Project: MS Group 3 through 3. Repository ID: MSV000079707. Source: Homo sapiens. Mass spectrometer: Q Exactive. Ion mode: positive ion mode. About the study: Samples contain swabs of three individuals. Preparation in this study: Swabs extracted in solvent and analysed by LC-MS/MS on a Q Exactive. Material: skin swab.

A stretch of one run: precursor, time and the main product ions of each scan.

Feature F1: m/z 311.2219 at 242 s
m/e & Intensity \\
81.0705 & 68 \\
93.0704 & 76 \\
95.0860 & 91 \\
97.0663 & 45 \\
99.0456 & 48 \\
99.0808 & 55 \\
105.0702 & 42 \\
107.0859 & 90 \\
109.1015 & 64 \\
119.0872 & 58 \\
121.1029 & 64 \\
123.0806 & 84 \\
125.0963 & 100 \\
127.1118 & 58 \\
133.1013 & 63 \\
147.1169 & 48 \\
149.0960 & 55 \\
151.1118 & 45 \\
155.1066 & 51 \\
159.0805 & 79 \\
165.1275 & 45 \\
261.0418 & 42 \\
275.1690 & 42 \\
275.2051 & 81 \\
289.0728 & 71 \\
293.1795 & 47 \\
293.2157 & 58 \\
311.2246 & 73 \\

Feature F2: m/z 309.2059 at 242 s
m/e & Intensity \\
81.0705 & 55 \\
93.0703 & 49 \\
95.0496 & 33 \\
95.0860 & 51 \\
99.0445 & 67 \\
99.0808 & 50 \\
105.0702 & 32 \\
107.0859 & 62 \\
109.0652 & 41 \\
109.1015 & 44 \\
119.0871 & 48 \\
121.1014 & 44 \\
123.0806 & 58 \\
125.0962 & 55 \\
127.1118 & 33 \\
133.1029 & 47 \\
135.0805 & 39 \\
147.1167 & 33 \\
149.0961 & 41 \\
151.1117 & 36 \\
155.1087 & 32 \\
163.1139 & 35 \\
165.0910 & 33 \\
275.2050 & 38 \\
291.2005 & 70 \\
293.1794 & 33 \\
293.2157 & 38 \\
309.2093 & 100 \\

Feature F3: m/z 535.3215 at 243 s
m/e & Intensity \\
81.0705 & 4 \\
83.0861 & 4 \\
89.0602 & 7 \\
93.0704 & 3 \\
95.0496 & 4 \\
95.0859 & 5 \\
99.0445 & 5 \\
107.0860 & 6 \\
109.1018 & 4 \\
111.0806 & 4 \\
119.0857 & 4 \\
123.0806 & 4 \\
125.0962 & 9 \\
133.0861 & 4 \\
133.1012 & 3 \\
137.0596 & 5 \\
189.1136 & 4 \\
213.1107 & 4 \\
227.1262 & 4 \\
251.1254 & 4 \\
309.1675 & 5 \\
335.1820 & 7 \\
379.2110 & 4 \\
401.2165 & 5 \\
419.2445 & 5 \\
477.2869 & 4 \\
517.3199 & 5 \\
535.3286 & 100 \\

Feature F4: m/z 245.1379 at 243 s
m/e & Intensity \\
79.0547 & 10 \\
81.0705 & 11 \\
83.0861 & 24 \\
93.0704 & 9 \\
95.0859 & 5 \\
97.0653 & 15 \\
97.1016 & 79 \\
98.1060 & 7 \\
107.0859 & 24 \\
109.1015 & 10 \\
111.0820 & 4 \\
115.0756 & 33 \\
119.0873 & 5 \\
121.1027 & 4 \\
124.0871 & 31 \\
125.0962 & 100 \\
126.0995 & 9 \\
135.0807 & 11 \\
143.1065 & 5 \\
153.0930 & 8 \\
154.1227 & 6 \\
159.1188 & 3 \\
171.1017 & 19 \\
189.1121 & 89 \\
190.1153 & 10 \\
227.1274 & 17 \\
228.1342 & 4 \\
229.1459 & 4 \\

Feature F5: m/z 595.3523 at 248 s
m/e & Intensity \\
81.0705 & 18 \\
83.0498 & 13 \\
89.0603 & 39 \\
93.0713 & 19 \\
95.0496 & 17 \\
95.0860 & 21 \\
97.0654 & 15 \\
97.1017 & 15 \\
99.0446 & 18 \\
107.0859 & 25 \\
109.0651 & 18 \\
109.1027 & 16 \\
111.0808 & 15 \\
121.1014 & 14 \\
123.0806 & 20 \\
125.0962 & 33 \\
127.0757 & 14 \\
133.0859 & 24 \\
137.0614 & 15 \\
143.1069 & 18 \\
151.0773 & 14 \\
163.1140 & 13 \\
167.0702 & 25 \\
189.1142 & 16 \\
193.1202 & 18 \\
227.1275 & 25 \\
379.2093 & 37 \\
595.3460 & 100 \\

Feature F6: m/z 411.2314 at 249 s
m/e & Intensity \\
79.0549 & 9 \\
81.0705 & 13 \\
83.0498 & 9 \\
85.0662 & 9 \\
93.0703 & 16 \\
95.0506 & 10 \\
95.0859 & 15 \\
99.0445 & 21 \\
107.0859 & 20 \\
109.0651 & 14 \\
109.1027 & 13 \\
119.0871 & 11 \\
121.1028 & 11 \\
123.0806 & 15 \\
125.0963 & 21 \\
127.1120 & 11 \\
133.1012 & 9 \\
135.0821 & 10 \\
149.0962 & 10 \\
153.0912 & 9 \\
155.1067 & 11 \\
161.0962 & 9 \\
163.1116 & 9 \\
165.0907 & 9 \\
183.1037 & 10 \\
195.1027 & 10 \\
240.1589 & 18 \\
411.2345 & 100 \\

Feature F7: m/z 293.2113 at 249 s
m/e & Intensity \\
81.0704 & 47 \\
93.0703 & 64 \\
95.0496 & 51 \\
95.0860 & 58 \\
99.0445 & 31 \\
99.0809 & 38 \\
105.0702 & 30 \\
107.0859 & 55 \\
109.0663 & 30 \\
109.1015 & 47 \\
111.0807 & 26 \\
119.0871 & 38 \\
121.1013 & 35 \\
123.0806 & 44 \\
125.0962 & 35 \\
127.1119 & 43 \\
133.1012 & 40 \\
135.1186 & 25 \\
137.0979 & 27 \\
147.1168 & 32 \\
149.0961 & 36 \\
151.1117 & 78 \\
159.1169 & 28 \\
163.1117 & 26 \\
165.1273 & 25 \\
275.2050 & 42 \\
277.2208 & 35 \\
293.2156 & 100 \\

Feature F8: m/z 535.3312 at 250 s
m/e & Intensity \\
81.0704 & 4 \\
89.0604 & 7 \\
93.0703 & 4 \\
95.0861 & 5 \\
97.1017 & 4 \\
99.0444 & 6 \\
107.0860 & 6 \\
109.0651 & 4 \\
121.1016 & 4 \\
123.0807 & 5 \\
125.0962 & 11 \\
133.0863 & 4 \\
133.1012 & 4 \\
137.0596 & 5 \\
149.0961 & 4 \\
165.0907 & 4 \\
184.0738 & 4 \\
189.1136 & 4 \\
227.1269 & 5 \\
251.1258 & 4 \\
309.1690 & 5 \\
333.2068 & 4 \\
335.1824 & 8 \\
393.2272 & 6 \\
419.2425 & 8 \\
477.2830 & 9 \\
517.3188 & 4 \\
535.3281 & 100 \\

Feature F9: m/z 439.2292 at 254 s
m/e & Intensity \\
81.0705 & 72 \\
83.0861 & 68 \\
93.0705 & 83 \\
95.0497 & 57 \\
95.0859 & 93 \\
97.0652 & 47 \\
99.0445 & 76 \\
107.0858 & 93 \\
109.0652 & 73 \\
109.1015 & 80 \\
111.0808 & 59 \\
119.0872 & 52 \\
121.1027 & 57 \\
123.0805 & 67 \\
125.0963 & 99 \\
133.1012 & 47 \\
135.0822 & 44 \\
135.1169 & 46 \\
149.0962 & 76 \\
153.0929 & 44 \\
163.1120 & 74 \\
165.0913 & 40 \\
195.1023 & 47 \\
211.0943 & 100 \\
213.1154 & 76 \\
227.1312 & 96 \\
251.1253 & 73 \\
267.1200 & 56 \\

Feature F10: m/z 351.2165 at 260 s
m/e & Intensity \\
81.0705 & 19 \\
91.0547 & 10 \\
93.0704 & 26 \\
95.0498 & 11 \\
95.0860 & 27 \\
99.0445 & 20 \\
99.0809 & 13 \\
105.0702 & 11 \\
107.0859 & 21 \\
109.0651 & 16 \\
109.1015 & 16 \\
111.0807 & 14 \\
119.0857 & 13 \\
121.1015 & 16 \\
123.0808 & 18 \\
125.0962 & 17 \\
131.0873 & 10 \\
133.1013 & 15 \\
135.0806 & 13 \\
139.0772 & 10 \\
145.1012 & 12 \\
147.1188 & 12 \\
149.0981 & 11 \\
151.1118 & 13 \\
167.1068 & 13 \\
173.1349 & 10 \\
333.2061 & 27 \\
351.2143 & 100 \\

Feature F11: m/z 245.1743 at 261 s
m/e & Intensity \\
79.0557 & 12 \\
81.0714 & 32 \\
83.0871 & 37 \\
85.0664 & 8 \\
93.0715 & 21 \\
95.0872 & 27 \\
97.0664 & 11 \\
97.1028 & 64 \\
105.0715 & 7 \\
107.0873 & 34 \\
109.1030 & 17 \\
111.0809 & 12 \\
119.0874 & 9 \\
121.1031 & 19 \\
124.0888 & 100 \\
125.0980 & 64 \\
131.0874 & 10 \\
135.0824 & 9 \\
135.1187 & 9 \\
145.1034 & 10 \\
147.1190 & 13 \\
159.1195 & 9 \\
163.1506 & 56 \\
164.1542 & 8 \\
171.1043 & 9 \\
173.1352 & 23 \\
181.1616 & 26 \\
189.1152 & 50 \\

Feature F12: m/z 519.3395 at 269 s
m/e & Intensity \\
81.0706 & 7 \\
83.0499 & 6 \\
83.0860 & 4 \\
85.0652 & 4 \\
89.0603 & 5 \\
93.0703 & 6 \\
95.0506 & 4 \\
95.0861 & 9 \\
97.1017 & 5 \\
99.0444 & 7 \\
107.0858 & 9 \\
109.0651 & 6 \\
109.1015 & 7 \\
119.0874 & 5 \\
121.1014 & 5 \\
123.0806 & 5 \\
125.0962 & 9 \\
133.1014 & 4 \\
135.0805 & 5 \\
135.1170 & 4 \\
147.1170 & 4 \\
149.0964 & 5 \\
151.1136 & 4 \\
159.1191 & 4 \\
227.1273 & 5 \\
461.2975 & 5 \\
501.3289 & 4 \\
519.3367 & 100 \\

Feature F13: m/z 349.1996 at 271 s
m/e & Intensity \\
81.0704 & 5 \\
91.0556 & 4 \\
93.0713 & 6 \\
95.0507 & 4 \\
95.0860 & 8 \\
97.0652 & 3 \\
99.0455 & 6 \\
99.0808 & 5 \\
105.0702 & 4 \\
107.0859 & 7 \\
109.0664 & 5 \\
109.1028 & 5 \\
119.0872 & 5 \\
121.1015 & 4 \\
123.0821 & 4 \\
125.0963 & 6 \\
133.1012 & 6 \\
135.0806 & 5 \\
143.0722 & 5 \\
145.1011 & 4 \\
147.1170 & 4 \\
149.0963 & 4 \\
153.0913 & 4 \\
159.1170 & 3 \\
161.0979 & 3 \\
331.1943 & 3 \\
333.2124 & 9 \\
349.1985 & 100 \\

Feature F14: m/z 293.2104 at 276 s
m/e & Intensity \\
79.0548 & 30 \\
81.0704 & 50 \\
83.0861 & 24 \\
93.0703 & 46 \\
95.0496 & 47 \\
95.0859 & 47 \\
97.1016 & 26 \\
105.0702 & 36 \\
107.0507 & 32 \\
107.0858 & 68 \\
109.1014 & 44 \\
111.0443 & 37 \\
119.0857 & 37 \\
121.1013 & 47 \\
123.0805 & 33 \\
125.0962 & 47 \\
133.1012 & 39 \\
137.0960 & 38 \\
145.1010 & 25 \\
147.1167 & 34 \\
149.0960 & 67 \\
151.1117 & 45 \\
159.1189 & 24 \\
163.1116 & 29 \\
275.2000 & 100 \\
276.2036 & 26 \\
277.1843 & 25 \\
277.2201 & 30 \\

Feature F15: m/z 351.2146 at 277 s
m/e & Intensity \\
79.0549 & 4 \\
81.0705 & 11 \\
93.0704 & 11 \\
95.0498 & 5 \\
95.0859 & 11 \\
97.0651 & 5 \\
99.0445 & 6 \\
99.0807 & 7 \\
105.0704 & 5 \\
107.0858 & 10 \\
109.0664 & 5 \\
109.1015 & 8 \\
111.0809 & 5 \\
119.0858 & 6 \\
121.1014 & 6 \\
123.0820 & 7 \\
125.0962 & 6 \\
133.1012 & 7 \\
135.0805 & 5 \\
135.1186 & 5 \\
145.1013 & 5 \\
147.1167 & 5 \\
149.0960 & 5 \\
151.1135 & 6 \\
159.1169 & 5 \\
163.1115 & 5 \\
333.2137 & 4 \\
351.2140 & 100 \\

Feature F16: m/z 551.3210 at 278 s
m/e & Intensity \\
81.0713 & 29 \\
83.0497 & 21 \\
89.0612 & 27 \\
93.0703 & 32 \\
95.0507 & 24 \\
95.0860 & 41 \\
97.1017 & 26 \\
99.0445 & 32 \\
105.0714 & 20 \\
107.0858 & 40 \\
109.0651 & 30 \\
109.1015 & 30 \\
121.1013 & 25 \\
123.0436 & 30 \\
123.0806 & 28 \\
125.0962 & 55 \\
133.1014 & 23 \\
135.0805 & 25 \\
137.0963 & 22 \\
149.0961 & 22 \\
153.0907 & 25 \\
165.0904 & 26 \\
189.1145 & 23 \\
191.1081 & 25 \\
193.1208 & 27 \\
227.1272 & 30 \\
309.1670 & 21 \\
551.3130 & 100 \\

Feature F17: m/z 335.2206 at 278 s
m/e & Intensity \\
81.0705 & 15 \\
85.0653 & 11 \\
93.0704 & 15 \\
95.0859 & 18 \\
99.0445 & 8 \\
105.0702 & 8 \\
107.0859 & 18 \\
109.0651 & 8 \\
109.1014 & 10 \\
111.0819 & 8 \\
119.0856 & 11 \\
121.0398 & 12 \\
121.1028 & 12 \\
123.0806 & 10 \\
123.1171 & 8 \\
125.0962 & 22 \\
133.1012 & 10 \\
135.0803 & 8 \\
145.1013 & 9 \\
147.1169 & 8 \\
149.0963 & 11 \\
151.1137 & 10 \\
159.1189 & 7 \\
163.1116 & 8 \\
209.1202 & 8 \\
317.2162 & 13 \\
319.1976 & 16 \\
335.2252 & 100 \\

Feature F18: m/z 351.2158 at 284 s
m/e & Intensity \\
81.0705 & 17 \\
93.0704 & 15 \\
95.0506 & 7 \\
95.0859 & 15 \\
97.1016 & 7 \\
99.0455 & 10 \\
99.0808 & 9 \\
105.0714 & 8 \\
107.0858 & 17 \\
109.0651 & 10 \\
109.1014 & 12 \\
111.0821 & 7 \\
119.0872 & 11 \\
121.0414 & 7 \\
121.1014 & 9 \\
123.0804 & 9 \\
125.0977 & 14 \\
133.1013 & 12 \\
135.0805 & 8 \\
135.1168 & 7 \\
137.0962 & 7 \\
147.1172 & 7 \\
149.0960 & 8 \\
151.1120 & 8 \\
215.1309 & 16 \\
291.1938 & 7 \\
333.2126 & 15 \\
351.2139 & 100 \\

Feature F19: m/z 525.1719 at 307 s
m/e & Intensity \\
81.0704 & 76 \\
83.0862 & 44 \\
89.0603 & 68 \\
93.0704 & 70 \\
95.0496 & 43 \\
95.0860 & 98 \\
97.0662 & 41 \\
97.1016 & 48 \\
99.0444 & 64 \\
107.0858 & 84 \\
109.0651 & 35 \\
109.1014 & 92 \\
111.0808 & 43 \\
119.0872 & 41 \\
121.1012 & 53 \\
123.0805 & 50 \\
123.1173 & 37 \\
125.0962 & 100 \\
127.1117 & 44 \\
133.0862 & 41 \\
133.1011 & 45 \\
135.0822 & 37 \\
135.1186 & 42 \\
147.1168 & 36 \\
149.0960 & 46 \\
151.1118 & 39 \\
163.1117 & 35 \\
189.1147 & 37 \\

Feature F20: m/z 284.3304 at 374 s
m/e & Intensity \\
83.0870 & 1 \\
85.1025 & 1 \\
95.0868 & 1 \\
110.0727 & 1 \\
233.8997 & 1 \\
238.8828 & 1 \\
240.2361 & 1 \\
261.0435 & 1 \\
261.8952 & 1 \\
284.3308 & 100 \\

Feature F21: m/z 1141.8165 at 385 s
m/e & Intensity \\
89.0602 & 2 \\
108.0947 & 2 \\
117.0913 & 3 \\
173.1548 & 2 \\
459.0774 & 2 \\
545.2233 & 2 \\
610.0338 & 1 \\
754.4406 & 2 \\
973.5435 & 2 \\
1141.8159 & 100 \\

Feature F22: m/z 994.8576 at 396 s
m/e & Intensity \\
85.1019 & 5 \\
89.0602 & 11 \\
97.1015 & 3 \\
117.0927 & 3 \\
133.0862 & 4 \\
311.2941 & 100 \\
312.2974 & 22 \\
994.8499 & 4 \\

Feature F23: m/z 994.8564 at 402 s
m/e & Intensity \\
83.0870 & 2 \\
85.1018 & 5 \\
87.0454 & 2 \\
89.0602 & 10 \\
97.1025 & 2 \\
117.0914 & 3 \\
133.0860 & 4 \\
311.2941 & 100 \\
312.2973 & 21 \\
994.8426 & 5 \\

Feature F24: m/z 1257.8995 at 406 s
m/e & Intensity \\
115.1138 & 3 \\
126.8640 & 4 \\
173.1557 & 5 \\
331.2833 & 3 \\
401.8198 & 3 \\
532.4872 & 3 \\
534.4875 & 3 \\
832.4814 & 4 \\
1257.9009 & 100 \\

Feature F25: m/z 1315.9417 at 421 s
m/e & Intensity \\
160.0891 & 6 \\
190.0570 & 7 \\
745.2983 & 7 \\
1315.9403 & 100 \\

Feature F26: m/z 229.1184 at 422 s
m/e & Intensity \\
81.0462 & 9 \\
95.0617 & 10 \\
95.0869 & 9 \\
106.0404 & 16 \\
107.0620 & 9 \\
110.0716 & 15 \\
120.0571 & 12 \\
122.0718 & 16 \\
134.0732 & 9 \\
146.0732 & 11 \\
147.0683 & 57 \\
147.0807 & 20 \\
148.0754 & 9 \\
148.0886 & 28 \\
149.0723 & 8 \\
149.0841 & 25 \\
161.0843 & 16 \\
163.1000 & 13 \\
165.0106 & 12 \\
173.0821 & 14 \\
187.1007 & 52 \\
188.0942 & 32 \\
188.1083 & 100 \\
189.1139 & 37 \\
190.1109 & 12 \\
191.1186 & 8 \\
202.1123 & 13 \\
211.1262 & 17 \\

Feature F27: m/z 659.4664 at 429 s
m/e & Intensity \\
81.0321 & 1 \\
81.0711 & 1 \\
87.0455 & 4 \\
89.0611 & 4 \\
99.0816 & 1 \\
101.0611 & 3 \\
115.0770 & 6 \\
117.0913 & 7 \\
133.0874 & 1 \\
157.1237 & 1 \\
175.1352 & 5 \\
200.1378 & 1 \\
227.9538 & 1 \\
233.1782 & 2 \\
268.0017 & 1 \\
283.2673 & 1 \\
309.2450 & 1 \\
355.2884 & 1 \\
389.2591 & 1 \\
398.3076 & 1 \\
399.3115 & 2 \\
419.2134 & 1 \\
419.2548 & 5 \\
420.2671 & 1 \\
447.2992 & 1 \\
491.2877 & 3 \\
621.0541 & 1 \\
659.4641 & 100 \\

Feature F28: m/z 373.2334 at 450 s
m/e & Intensity \\
90.9772 & 80 \\
255.2314 & 30 \\
327.2268 & 100 \\
328.2295 & 33 \\
332.1669 & 4 \\
373.2375 & 28 \\

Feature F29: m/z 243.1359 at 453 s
m/e & Intensity \\
83.0619 & 13 \\
90.9772 & 19 \\
95.0618 & 11 \\
107.9684 & 70 \\
110.0716 & 18 \\
120.0573 & 15 \\
122.0730 & 12 \\
134.0729 & 13 \\
135.0680 & 13 \\
136.0886 & 16 \\
142.1608 & 16 \\
149.0841 & 11 \\
160.0890 & 10 \\
161.0822 & 79 \\
163.0997 & 13 \\
175.1002 & 15 \\
176.0951 & 10 \\
179.0952 & 15 \\
185.0849 & 10 \\
187.1002 & 11 \\
201.1157 & 15 \\
202.1088 & 100 \\
203.1096 & 12 \\
203.1167 & 14 \\
216.1277 & 14 \\
220.1193 & 47 \\
226.1798 & 37 \\
243.1372 & 63 \\

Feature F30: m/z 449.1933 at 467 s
m/e & Intensity \\
80.9493 & 23 \\
82.9459 & 6 \\
89.0610 & 5 \\
90.9771 & 40 \\
96.9227 & 8 \\
133.0873 & 3 \\
142.9386 & 81 \\
158.9660 & 7 \\
164.9217 & 6 \\
169.0281 & 4 \\
184.8893 & 26 \\
331.1077 & 4 \\
367.1941 & 16 \\
369.2980 & 84 \\
370.3058 & 18 \\
381.1612 & 7 \\
381.2042 & 100 \\
382.2150 & 22 \\
409.1995 & 53 \\
446.1813 & 4 \\

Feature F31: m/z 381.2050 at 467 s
m/e & Intensity \\
80.9485 & 8 \\
90.9771 & 10 \\
142.9386 & 100 \\
184.8916 & 8 \\
218.8715 & 5 \\
308.9055 & 12 \\
336.8947 & 18 \\
381.2047 & 63 \\

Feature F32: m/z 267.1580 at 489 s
m/e & Intensity \\
81.0714 & 4 \\
93.0711 & 4 \\
95.0508 & 4 \\
95.0866 & 6 \\
99.0453 & 8 \\
99.0818 & 4 \\
109.0657 & 5 \\
111.0818 & 4 \\
125.0972 & 5 \\
149.0977 & 6 \\
167.1082 & 6 \\
184.1014 & 4 \\
189.1293 & 5 \\
209.1199 & 18 \\
210.9240 & 6 \\
216.8916 & 47 \\
220.8875 & 4 \\
220.9080 & 7 \\
233.9082 & 4 \\
234.9015 & 33 \\
243.8905 & 5 \\
244.8856 & 88 \\
245.8875 & 12 \\
249.1515 & 7 \\
267.1566 & 100 \\

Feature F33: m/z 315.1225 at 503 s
m/e & Intensity \\
102.0926 & 2 \\
105.0350 & 19 \\
149.0596 & 100 \\
150.0631 & 12 \\
293.8633 & 2 \\

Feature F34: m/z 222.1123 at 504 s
m/e & Intensity \\
91.0556 & 7 \\
93.0711 & 8 \\
113.9640 & 24 \\
119.0494 & 32 \\
121.0659 & 6 \\
131.9754 & 6 \\
132.9607 & 17 \\
135.0453 & 13 \\
135.0816 & 6 \\
137.9653 & 11 \\
141.9499 & 6 \\
141.9603 & 23 \\
153.9602 & 5 \\
155.9746 & 98 \\
156.9826 & 46 \\
159.9482 & 7 \\
159.9690 & 38 \\
163.0398 & 5 \\
165.0568 & 19 \\
174.9955 & 19 \\
177.9564 & 59 \\
178.1254 & 22 \\
182.9640 & 6 \\
198.0218 & 13 \\
199.9994 & 11 \\
200.0197 & 67 \\
200.9722 & 100 \\
222.1158 & 60 \\

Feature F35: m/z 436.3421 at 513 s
m/e & Intensity \\
109.9208 & 3 \\
149.0233 & 100 \\
150.0283 & 14 \\
154.0177 & 3 \\
167.0339 & 24 \\
226.0459 & 3 \\
278.1478 & 4 \\
278.8570 & 4 \\
351.7179 & 4 \\
432.2835 & 4 \\

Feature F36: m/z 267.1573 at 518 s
m/e & Intensity \\
81.0713 & 4 \\
95.0868 & 8 \\
99.0454 & 10 \\
107.0868 & 6 \\
109.0661 & 4 \\
141.0921 & 5 \\
145.1031 & 4 \\
209.1193 & 9 \\
212.7696 & 4 \\
216.8907 & 30 \\
231.1412 & 5 \\
234.9045 & 18 \\
244.8856 & 80 \\
245.8910 & 4 \\
249.1507 & 6 \\
267.1564 & 100 \\

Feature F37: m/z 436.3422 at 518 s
m/e & Intensity \\
115.9612 & 3 \\
140.0696 & 5 \\
149.0233 & 100 \\
150.0281 & 11 \\
167.0360 & 20 \\
225.1290 & 4 \\
292.0484 & 3 \\
295.1137 & 4 \\
338.7681 & 4 \\
346.3104 & 4 \\

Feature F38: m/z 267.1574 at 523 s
m/e & Intensity \\
95.0866 & 4 \\
99.0451 & 9 \\
109.0663 & 6 \\
143.8544 & 4 \\
188.8989 & 4 \\
209.1189 & 8 \\
216.8913 & 43 \\
217.0194 & 4 \\
232.0606 & 4 \\
234.9048 & 22 \\
244.8855 & 64 \\
249.1504 & 8 \\
267.1565 & 100 \\

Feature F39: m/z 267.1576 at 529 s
m/e & Intensity \\
95.0865 & 4 \\
97.1032 & 4 \\
121.1032 & 3 \\
125.1661 & 4 \\
135.0468 & 4 \\
141.0926 & 5 \\
142.9120 & 4 \\
167.1079 & 5 \\
191.1089 & 5 \\
202.0724 & 4 \\
204.0231 & 5 \\
209.1191 & 9 \\
216.8914 & 37 \\
219.0620 & 4 \\
231.1400 & 4 \\
234.9048 & 16 \\
244.8859 & 65 \\
245.8916 & 6 \\
249.1515 & 7 \\
267.1613 & 100 \\
